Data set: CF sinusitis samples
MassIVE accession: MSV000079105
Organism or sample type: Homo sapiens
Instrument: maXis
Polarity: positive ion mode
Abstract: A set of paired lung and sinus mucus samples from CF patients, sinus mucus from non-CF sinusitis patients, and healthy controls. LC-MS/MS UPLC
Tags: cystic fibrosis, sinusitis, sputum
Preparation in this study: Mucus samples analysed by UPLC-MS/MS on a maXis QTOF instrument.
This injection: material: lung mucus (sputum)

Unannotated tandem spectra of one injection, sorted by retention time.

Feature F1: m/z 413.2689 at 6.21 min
(136.9339;71)
(310.9257;64)
(320.9068;52)
(328.9460;55)
(334.8683;54)
(339.2249;100)
(369.8834;57)
(370.8844;82)
(371.2741;60)
(390.8723;64)

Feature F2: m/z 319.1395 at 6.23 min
(162.9433;42)
(194.9099;46)
(210.9700;100)
(218.9124;42)
(250.9399;47)
(253.9260;47)
(254.2083;46)
(259.2946;42)
(269.9125;69)
(311.9117;44)

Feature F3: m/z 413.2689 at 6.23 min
(111.0458;47)
(194.9099;52)
(197.9418;46)
(238.9194;50)
(265.8734;55)
(345.3894;52)
(352.8735;100)
(354.8969;56)
(370.1858;50)
(370.8843;81)

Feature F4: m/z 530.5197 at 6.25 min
(271.0548;75)
(306.1288;81)
(408.1512;79)
(414.1316;80)
(424.2488;80)
(452.5092;78)
(475.2170;75)
(490.5132;82)
(496.3459;100)
(497.3379;85)

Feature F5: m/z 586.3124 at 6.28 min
(104.1084;47)
(146.9826;12)
(264.0625;9)
(273.0079;7)
(359.6552;7)
(437.2026;9)
(459.2491;100)
(460.2555;35)
(518.3223;50)
(519.3320;15)

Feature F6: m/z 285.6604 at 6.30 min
(104.1088;82)
(112.9916;66)
(124.9990;25)
(131.0021;49)
(135.9251;26)
(158.0435;29)
(162.9486;25)
(184.0752;100)
(192.9582;31)
(210.9720;28)

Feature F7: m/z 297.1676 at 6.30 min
(104.1086;56)
(118.9215;51)
(149.0367;61)
(158.0421;83)
(184.0737;93)
(214.9224;100)
(228.9843;45)
(236.9823;49)
(247.0940;45)
(258.0463;55)

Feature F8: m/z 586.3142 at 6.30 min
(104.1074;88)
(105.1084;23)
(387.1707;21)
(423.1755;20)
(438.2172;19)
(459.2555;100)
(460.2563;21)
(496.2024;23)
(518.3235;46)
(525.1837;22)

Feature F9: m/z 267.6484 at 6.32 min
(112.9920;50)
(136.9310;44)
(162.9491;39)
(166.0625;51)
(170.9152;43)
(184.0746;100)
(202.9629;29)
(210.9692;31)
(212.9176;29)
(240.9417;30)

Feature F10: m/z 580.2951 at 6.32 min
(104.1082;94)
(198.9691;50)
(337.1030;51)
(344.9198;56)
(420.1980;74)
(450.2809;60)
(466.8069;53)
(475.2200;100)
(479.2596;57)
(534.2898;51)

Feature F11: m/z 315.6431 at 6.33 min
(134.9423;53)
(149.0590;44)
(158.0421;48)
(162.9466;44)
(184.0752;57)
(198.9669;52)
(210.9663;63)
(213.8916;51)
(294.9610;47)
(313.2108;100)

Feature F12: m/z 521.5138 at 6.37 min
(184.0752;100)
(285.0096;33)
(339.2888;39)
(395.9843;38)
(431.1966;42)
(449.1993;44)
(459.2578;33)
(467.2134;37)
(476.2499;38)
(477.2125;55)
